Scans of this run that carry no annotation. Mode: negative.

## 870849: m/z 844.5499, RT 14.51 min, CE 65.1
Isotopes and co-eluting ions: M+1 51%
168.0391:100
224.0647:12
255.2294:5
281.2384:5
283.2587:70
284.2628:9
285.2672:5
303.2278:31
304.2278:5
305.2418:40
306.2445:6
331.2570:5

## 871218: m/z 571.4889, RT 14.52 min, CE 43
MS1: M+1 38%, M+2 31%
264.9878:100
274.9678:62
288.9893:80
297.2740:56
299.9773:59
304.9979:100
316.9763:55
328.9714:49
374.9777:51
388.9774:51
392.9730:73
392.9919:49
402.9868:59
416.9582:87
426.9692:69
428.9692:54
442.9670:77
512.8791:57

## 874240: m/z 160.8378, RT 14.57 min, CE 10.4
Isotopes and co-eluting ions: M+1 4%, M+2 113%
117.0039:5
118.0281:15
120.9779:7
127.8704:15
137.0012:18
145.8577:7
145.8700:11
160.8370:100

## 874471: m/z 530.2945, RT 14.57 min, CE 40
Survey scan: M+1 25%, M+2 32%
224.0603:5
255.2282:100
256.2320:21

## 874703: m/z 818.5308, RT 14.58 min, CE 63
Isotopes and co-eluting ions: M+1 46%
168.0393:41
224.0644:8
255.2285:38
256.2302:6
279.2278:100
280.2303:17
281.2413:25
283.2590:37
284.2621:7
303.2274:8
305.2437:38
306.2458:6
307.2561:7

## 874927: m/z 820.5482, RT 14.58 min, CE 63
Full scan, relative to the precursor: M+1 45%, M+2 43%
168.0392:43
169.0433:7
224.0617:10
255.2281:11
279.2265:100
280.2305:17
281.2434:36
282.2458:8
283.2584:57
284.2613:10
305.2430:12
306.2461:7
307.2532:4

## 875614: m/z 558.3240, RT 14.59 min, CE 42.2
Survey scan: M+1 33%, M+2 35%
152.9914:5
224.0657:12
281.2446:8
283.2585:100
284.2619:20

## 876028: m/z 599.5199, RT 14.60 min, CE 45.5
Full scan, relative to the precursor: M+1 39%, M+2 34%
109.9646:75
168.0353:60
180.9765:76
196.0605:68
218.9978:100
287.9355:63
336.9810:61
354.9693:80
365.0163:74
374.3419:67
385.9918:68
390.9476:65
396.9804:61
426.9948:61
428.9860:68
436.9716:69
452.9789:77
559.4748:59

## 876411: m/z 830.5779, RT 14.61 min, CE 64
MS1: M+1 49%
152.9926:6
168.0390:84
168.9820:5
169.0407:7
224.0643:8
255.2280:14
269.2440:13
279.1846:7
279.2272:100
280.2291:23
281.2427:41
282.2439:9
283.2558:60
284.2592:8
303.2302:8
305.2428:9
307.2583:15
331.2614:5

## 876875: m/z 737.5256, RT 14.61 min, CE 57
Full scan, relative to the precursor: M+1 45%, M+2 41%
168.0388:100
169.0427:5

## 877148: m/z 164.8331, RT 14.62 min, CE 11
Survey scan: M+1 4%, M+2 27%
114.9864:7
116.9927:64
120.9078:14
120.9342:22
121.0112:8
122.9186:18
129.8619:23
133.8811:4
136.0130:21
147.0004:22
164.8329:100

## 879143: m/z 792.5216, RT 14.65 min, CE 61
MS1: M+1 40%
168.0395:14
224.0640:10
255.2276:74
256.2312:7
279.2272:100
280.2299:16
281.2428:55
282.2439:8

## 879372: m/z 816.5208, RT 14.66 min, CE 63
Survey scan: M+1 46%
168.0381:37
224.0640:11
255.2272:100
256.2324:17
259.2386:5
279.2270:68
280.2271:5
281.2426:16
283.2603:14
303.2280:26
304.2319:10
305.2429:52
306.2457:7

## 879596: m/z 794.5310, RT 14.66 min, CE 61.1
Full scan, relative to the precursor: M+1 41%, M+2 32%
168.0394:22
224.0644:5
255.2264:86
256.2322:25
279.2282:51
280.2309:24
281.2424:100
282.2453:24
283.2532:10

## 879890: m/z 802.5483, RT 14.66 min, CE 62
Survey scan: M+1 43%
168.0396:26
224.0645:15
255.2281:77
256.2301:9
279.1884:5
279.2272:100
280.2303:27
281.2413:79
282.2474:8
303.2281:10
305.2270:6
305.2432:7

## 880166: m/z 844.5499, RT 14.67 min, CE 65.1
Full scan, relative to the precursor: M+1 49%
168.0390:100
224.0646:10
255.2282:7
281.2425:6
283.2581:75
284.2596:11
303.2268:30
304.2272:7
305.2427:42
306.2427:4

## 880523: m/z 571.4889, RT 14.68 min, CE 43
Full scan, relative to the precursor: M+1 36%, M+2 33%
176.8578:75
190.1067:59
195.0139:68
221.1138:58
242.9924:68
254.9805:58
263.9978:100
297.2708:87
308.9887:62
320.9764:60
340.9782:78
345.9727:66
352.9789:63
376.9955:57
377.9893:63
384.9856:61
462.8998:64
474.9777:59

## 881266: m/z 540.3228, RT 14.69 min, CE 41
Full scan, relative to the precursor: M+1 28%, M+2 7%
224.0653:7
225.0622:4
255.2270:100
256.2309:18
356.9905:4
364.9799:4
482.9811:5

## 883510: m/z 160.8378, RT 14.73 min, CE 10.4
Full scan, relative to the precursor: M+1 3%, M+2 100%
114.9907:15
118.0243:27
118.9859:5
123.8938:17
135.9801:6
143.8626:5
145.8870:18
160.8374:100

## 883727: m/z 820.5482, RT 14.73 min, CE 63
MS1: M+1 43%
168.0390:38
169.0431:4
224.0638:7
255.2291:9
279.2275:100
280.2285:15
281.2438:36
282.2455:8
283.2587:68
284.2591:6
305.2405:9
307.2566:6

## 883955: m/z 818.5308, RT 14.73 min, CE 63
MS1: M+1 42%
152.9910:5
168.0382:37
224.0652:6
255.2277:30
256.2290:6
279.2275:100
280.2319:11
281.2433:22
283.2579:35
284.2632:5
303.2275:7
305.2424:34
306.2163:4
306.2451:9

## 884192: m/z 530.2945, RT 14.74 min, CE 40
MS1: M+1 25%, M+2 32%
152.9915:5
224.0626:7
255.2279:100
256.2305:17

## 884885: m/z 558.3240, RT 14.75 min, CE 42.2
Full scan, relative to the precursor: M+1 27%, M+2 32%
152.9912:4
224.0644:10
281.2434:8
283.2580:100
284.2614:14

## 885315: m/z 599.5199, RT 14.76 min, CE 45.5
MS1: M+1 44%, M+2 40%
112.9796:36
188.9871:38
204.9851:40
275.9938:36
321.0128:41
326.9774:40
348.9772:37
352.9959:45
356.9564:35
376.9725:100
392.9732:38
396.9826:46
397.9813:36
416.9915:35
424.9397:47
436.9645:37
441.9749:41
500.9682:45

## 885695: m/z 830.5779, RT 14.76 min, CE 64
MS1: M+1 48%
168.0383:100
224.0644:14
241.0052:6
242.9780:7
248.9891:6
255.2270:19
259.2363:8
269.2443:7
279.1772:9
279.2258:96
280.2312:55
281.2411:48
282.2455:17
283.2569:58
284.2639:22
303.2246:13
305.2421:16
306.2464:6

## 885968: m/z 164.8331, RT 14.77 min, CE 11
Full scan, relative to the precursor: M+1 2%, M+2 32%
102.9948:12
116.9929:100
120.9168:16
120.9332:22
122.9340:17
123.0769:16
123.9942:20
144.9717:9
145.9710:8
164.8322:84

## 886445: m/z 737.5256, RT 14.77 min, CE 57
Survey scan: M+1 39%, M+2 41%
168.0387:100
169.0428:6

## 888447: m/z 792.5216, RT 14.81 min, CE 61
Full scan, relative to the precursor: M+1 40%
168.0378:23
224.0661:7
255.2280:68
256.2293:14
279.2276:100
280.2303:19
281.2429:64
282.2451:9

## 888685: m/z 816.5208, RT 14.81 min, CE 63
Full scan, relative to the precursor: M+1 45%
152.9914:6
168.0388:31
224.0611:11
255.2262:100
256.2296:22
259.2347:7
279.2275:82
280.2296:5
281.2422:21
283.2583:19
303.2271:36
304.2299:7
305.2426:57
306.2483:12

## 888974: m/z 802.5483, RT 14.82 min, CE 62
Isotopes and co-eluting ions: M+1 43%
168.0402:19
224.0647:11
253.2121:5
255.2268:64
256.2332:12
279.2281:100
280.2309:15
281.2430:69
282.2461:12
303.2272:6
305.2365:8

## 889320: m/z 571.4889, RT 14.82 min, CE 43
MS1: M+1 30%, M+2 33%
150.0381:95
210.9755:69
273.9701:87
326.9684:73
330.9763:89
334.9846:84
355.9853:86
358.9675:100
359.9333:75
376.9806:80
384.9753:78
386.9784:82
409.9988:75
428.9554:72
428.9863:68
442.9952:86
474.9883:76
483.9301:74

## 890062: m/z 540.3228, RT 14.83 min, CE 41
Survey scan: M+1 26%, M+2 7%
216.9879:5
224.0644:5
255.0005:4
255.2268:100
256.2307:18
302.9800:4
334.9986:4
462.9749:4

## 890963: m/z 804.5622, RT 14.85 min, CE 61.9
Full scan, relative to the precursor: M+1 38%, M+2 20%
102.9517:5
114.0139:4
152.9949:5
168.0360:12
169.0416:5
224.0633:8
255.2265:50
256.2308:12
269.2420:7
279.2245:29
280.2316:13
281.2430:100
282.2459:24
283.2585:11
305.2458:8
434.9788:5

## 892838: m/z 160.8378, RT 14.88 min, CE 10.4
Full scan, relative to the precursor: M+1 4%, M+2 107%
119.0063:22
160.8389:100

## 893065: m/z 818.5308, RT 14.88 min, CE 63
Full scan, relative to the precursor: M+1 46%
152.9915:7
168.0394:46
224.0643:7
255.2284:33
256.2300:4
279.2272:100
280.2308:20
281.2430:24
283.2593:31
303.2269:5
305.2433:43
306.2450:7
307.2508:7

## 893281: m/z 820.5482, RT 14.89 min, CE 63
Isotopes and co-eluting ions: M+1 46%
168.0392:40
224.0656:10
255.2277:13
279.2277:100
280.2310:18
281.2424:30
282.2458:6
283.2570:44
284.2614:11
305.2397:11
306.2466:4
307.2598:5

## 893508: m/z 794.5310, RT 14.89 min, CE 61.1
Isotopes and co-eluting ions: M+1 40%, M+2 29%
168.0379:22
224.0651:6
255.2274:55
256.2318:13
279.2257:31
280.2283:8
281.2428:100
282.2457:15
283.2564:11

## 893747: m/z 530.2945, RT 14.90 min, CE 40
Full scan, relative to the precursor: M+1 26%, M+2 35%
224.0656:10
255.2279:100
256.2312:22

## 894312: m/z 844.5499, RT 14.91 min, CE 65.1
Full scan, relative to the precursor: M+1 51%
168.0387:100
224.0641:11
255.2264:5
259.2371:8
281.2428:10
283.2576:54
284.2619:16
303.2271:25
304.2296:6
305.2420:49
306.2383:6

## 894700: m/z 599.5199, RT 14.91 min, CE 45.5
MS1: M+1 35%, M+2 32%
162.9124:38
238.9337:47
252.9880:41
278.9842:46
280.9765:39
286.0595:47
298.9901:48
322.9691:40
324.0130:47
352.9738:96
376.9778:100
383.0027:42
412.9747:56
414.9886:39
422.0046:41
490.9703:45
518.9501:38
582.9705:41

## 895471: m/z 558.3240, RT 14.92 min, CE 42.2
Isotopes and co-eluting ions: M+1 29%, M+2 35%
168.0371:5
224.0643:6
281.2427:10
283.2589:100
284.2617:26

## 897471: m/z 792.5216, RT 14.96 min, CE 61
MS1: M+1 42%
168.0392:16
224.0649:9
255.2281:77
256.2302:8
279.2282:100
280.2315:18
281.2434:65
282.2478:13

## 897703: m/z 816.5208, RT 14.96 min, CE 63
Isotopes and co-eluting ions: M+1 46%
152.9900:6
168.0386:34
169.0430:4
224.0623:7
255.2271:100
256.2298:13
259.2398:5
279.2273:57
280.2296:5
281.2416:23
283.2595:13
303.1927:4
303.2261:28
304.2334:6
305.2428:46
306.2485:10

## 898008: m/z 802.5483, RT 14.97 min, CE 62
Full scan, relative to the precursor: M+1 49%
152.9934:6
168.0386:26
224.0642:9
255.2273:97
256.2318:18
279.2267:100
280.2303:23
281.2431:84
282.2454:12
303.2282:7
305.2454:6

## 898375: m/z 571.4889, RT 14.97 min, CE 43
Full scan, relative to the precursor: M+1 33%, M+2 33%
118.9864:65
125.0046:79
136.9823:58
154.9875:65
171.0184:68
196.9932:70
258.9883:70
290.9807:65
303.0066:62
318.9941:56
344.0063:57
364.9734:57
385.9022:65
387.9942:100
404.9501:63
419.9758:71
426.9706:95
430.9669:59

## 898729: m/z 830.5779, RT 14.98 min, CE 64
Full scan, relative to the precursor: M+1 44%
108.9850:6
168.0390:54
169.0379:8
224.0560:4
241.0094:5
255.2231:10
269.2413:4
279.2274:100
280.2319:24
281.2420:33
282.2454:7
282.9956:5
283.2582:49
284.2650:6
305.2425:5
306.2285:6
306.2443:5
307.2597:5

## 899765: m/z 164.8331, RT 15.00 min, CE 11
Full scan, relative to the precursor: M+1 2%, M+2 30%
114.9817:2
116.9950:42
120.9310:15
122.9147:12
124.0133:26
128.9909:7
129.8635:5
136.0125:12
152.0412:5
164.8309:100

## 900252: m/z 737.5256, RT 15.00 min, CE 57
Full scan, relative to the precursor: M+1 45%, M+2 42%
168.0392:100
169.0434:6
687.5303:5

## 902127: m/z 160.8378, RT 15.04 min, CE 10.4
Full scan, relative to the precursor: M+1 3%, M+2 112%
118.0155:5
133.0164:15
140.9952:6
143.8624:9
160.8371:100

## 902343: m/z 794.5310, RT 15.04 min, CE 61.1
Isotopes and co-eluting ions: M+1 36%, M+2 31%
168.0229:6
168.0395:21
224.0632:10
255.2258:75
256.2299:12
257.2345:4
279.2260:42
280.2293:9
281.2423:100
282.2453:18
283.2526:10
303.2244:4

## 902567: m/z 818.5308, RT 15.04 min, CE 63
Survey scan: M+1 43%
168.0390:47
224.0642:7
255.2279:37
256.2307:6
279.2275:100
280.2335:15
281.2426:23
283.2593:34
284.2607:5
303.2276:7
305.2433:33
306.2466:9

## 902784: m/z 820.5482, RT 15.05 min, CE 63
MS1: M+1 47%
168.0393:38
169.0418:4
224.0653:9
255.2268:8
256.2290:5
279.2280:100
280.2309:23
281.2425:39
282.2463:5
283.2569:40
284.2608:8
305.2408:9
307.2589:5

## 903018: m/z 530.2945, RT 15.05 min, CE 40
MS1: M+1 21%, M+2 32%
224.0641:11
255.2271:100
256.2318:17

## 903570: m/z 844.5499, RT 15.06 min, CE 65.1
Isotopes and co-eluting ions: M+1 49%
168.0387:100
169.0410:4
224.0647:12
255.2249:9
256.2336:4
281.2388:7
283.2578:79
284.2619:19
303.2261:25
304.2308:5
305.2430:50
306.2459:6
331.2590:5

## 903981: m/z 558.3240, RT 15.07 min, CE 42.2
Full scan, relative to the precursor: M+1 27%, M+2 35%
168.0402:9
224.0629:8
281.2425:19
283.2579:100
284.2607:20

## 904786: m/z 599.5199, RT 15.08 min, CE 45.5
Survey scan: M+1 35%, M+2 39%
134.9822:42
146.9822:46
216.9902:48
221.1137:83
237.9820:51
240.9718:40
263.9716:45
266.9798:63
278.9897:39
290.9775:49
326.9747:56
337.9750:43
367.9692:43
370.9895:65
375.9814:50
376.9800:100
394.9431:47
426.9764:76

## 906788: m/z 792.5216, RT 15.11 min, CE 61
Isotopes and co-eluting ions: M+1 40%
168.0385:18
224.0644:8
255.2271:75
256.2329:11
279.2268:100
280.2304:16
281.2424:67
282.2462:7

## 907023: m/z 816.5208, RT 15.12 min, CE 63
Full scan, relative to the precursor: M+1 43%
168.0389:35
224.0647:15
255.2276:100
256.2240:10
259.2336:5
279.2279:69
280.2256:5
281.2427:19
283.2580:15
303.1884:4
303.2277:28
304.2253:5
305.2429:53
306.2427:7

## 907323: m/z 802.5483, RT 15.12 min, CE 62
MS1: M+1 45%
120.1311:7
152.9912:5
168.0387:20
224.0613:7
255.1873:9
255.2274:74
256.2288:15
279.2275:100
280.2316:27
281.2424:69
282.2481:15
303.2267:5

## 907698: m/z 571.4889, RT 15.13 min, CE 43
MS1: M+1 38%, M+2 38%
170.9841:44
181.8009:54
202.9906:72
243.0198:52
260.9870:46
268.9902:44
282.9958:40
328.9836:61
330.9761:43
336.9844:63
342.9736:51
343.9663:45
350.9846:100
364.9810:43
399.9745:60
405.9608:50
424.9785:50
428.9760:56

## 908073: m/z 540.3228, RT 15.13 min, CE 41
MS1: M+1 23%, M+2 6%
168.0386:8
224.0656:16
255.2274:100
256.2326:19
290.9826:4
292.9795:5
312.9804:4
344.9899:5
366.9746:4

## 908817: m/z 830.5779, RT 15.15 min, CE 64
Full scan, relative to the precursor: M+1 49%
152.9908:11
168.0381:92
224.0610:9
241.0065:7
255.2291:21
257.2293:7
269.2438:7
279.2270:100
280.2256:18
281.2413:55
282.2469:7
283.2575:50
284.2598:20
303.2224:8
304.2287:7
305.2426:9
306.2460:6
422.9859:6

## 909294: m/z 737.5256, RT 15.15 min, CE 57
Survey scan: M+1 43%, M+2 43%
168.0390:100
169.0424:6
687.5345:5

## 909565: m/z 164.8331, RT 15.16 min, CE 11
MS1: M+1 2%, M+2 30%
116.9885:23
116.9972:40
122.9610:14
124.0135:7
124.9809:10
129.8663:11
136.9279:8
138.9274:19
144.9894:30
152.9992:24
163.0634:3
164.8305:100

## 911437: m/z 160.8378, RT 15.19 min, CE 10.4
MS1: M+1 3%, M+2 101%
116.9962:32
119.0096:23
119.0268:7
120.9883:35
121.0189:22
142.9871:21
143.8590:18
143.8876:5
160.8367:100

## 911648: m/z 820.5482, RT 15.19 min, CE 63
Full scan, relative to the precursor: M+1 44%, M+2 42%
168.0381:44
169.0428:7
224.0659:7
255.2287:16
279.2278:100
280.2313:27
281.2412:35
283.2595:58
284.2618:13
305.2408:13
306.2430:8
307.2557:6
308.2589:6

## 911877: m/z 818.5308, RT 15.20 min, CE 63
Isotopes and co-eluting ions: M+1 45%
168.0392:33
224.0660:8
255.2270:27
256.2306:8
279.2278:100
280.2291:11
281.2437:20
283.2581:30
284.2580:4
303.2283:6
305.2423:38
306.2459:11
307.2568:4

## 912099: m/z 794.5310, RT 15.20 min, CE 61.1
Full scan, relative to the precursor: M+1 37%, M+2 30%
168.0378:23
224.0626:4
255.2283:68
256.2286:9
279.2275:37
280.2301:16
281.2421:100
282.2473:23
283.2588:8

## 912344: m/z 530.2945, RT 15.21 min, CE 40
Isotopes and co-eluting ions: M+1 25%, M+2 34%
224.0646:11
255.2281:100
256.2304:26

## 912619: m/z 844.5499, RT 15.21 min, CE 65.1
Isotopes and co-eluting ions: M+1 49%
168.0392:100
169.0391:8
224.0622:7
255.2262:8
259.2324:4
279.2279:5
281.2427:7
283.2584:57
284.2608:13
303.2267:22
304.2285:5
305.2431:50
306.2468:7

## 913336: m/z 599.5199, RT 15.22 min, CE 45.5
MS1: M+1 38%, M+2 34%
183.1127:25
192.9742:35
202.9854:38
267.9861:30
300.9952:36
302.9827:26
338.9723:24
354.9763:31
360.9493:25
362.9745:24
376.9733:100
390.9673:53
396.9803:34
408.9908:25
414.9743:38
416.9842:29
442.9742:40
462.9714:31

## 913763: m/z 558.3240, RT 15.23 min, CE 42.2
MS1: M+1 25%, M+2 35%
152.9905:5
168.0382:5
224.0641:9
281.2415:5
283.2590:100
284.2610:27

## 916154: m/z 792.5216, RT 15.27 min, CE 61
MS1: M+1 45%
168.0392:29
224.0631:9
255.2278:80
256.2314:11
279.2264:100
280.2322:16
281.2425:57
282.2420:8

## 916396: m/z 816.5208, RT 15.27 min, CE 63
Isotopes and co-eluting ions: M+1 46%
152.9914:6
168.0396:44
224.0636:11
255.2277:100
256.2301:18
259.2369:5
279.2266:76
280.2307:6
281.2419:27
283.2564:12
303.2270:44
304.2306:9
305.2418:69
306.2444:14

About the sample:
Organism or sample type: Homo sapiens
Mass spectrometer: Agilent 6550 QTOF
Preparation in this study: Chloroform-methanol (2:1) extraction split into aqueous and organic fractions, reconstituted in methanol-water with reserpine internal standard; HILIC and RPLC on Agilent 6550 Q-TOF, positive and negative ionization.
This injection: material: follicular fluid; method: RPLC negative mode; clinical group: unexplained infertility; fertility status: UI; sample source: Follicular fluid
Data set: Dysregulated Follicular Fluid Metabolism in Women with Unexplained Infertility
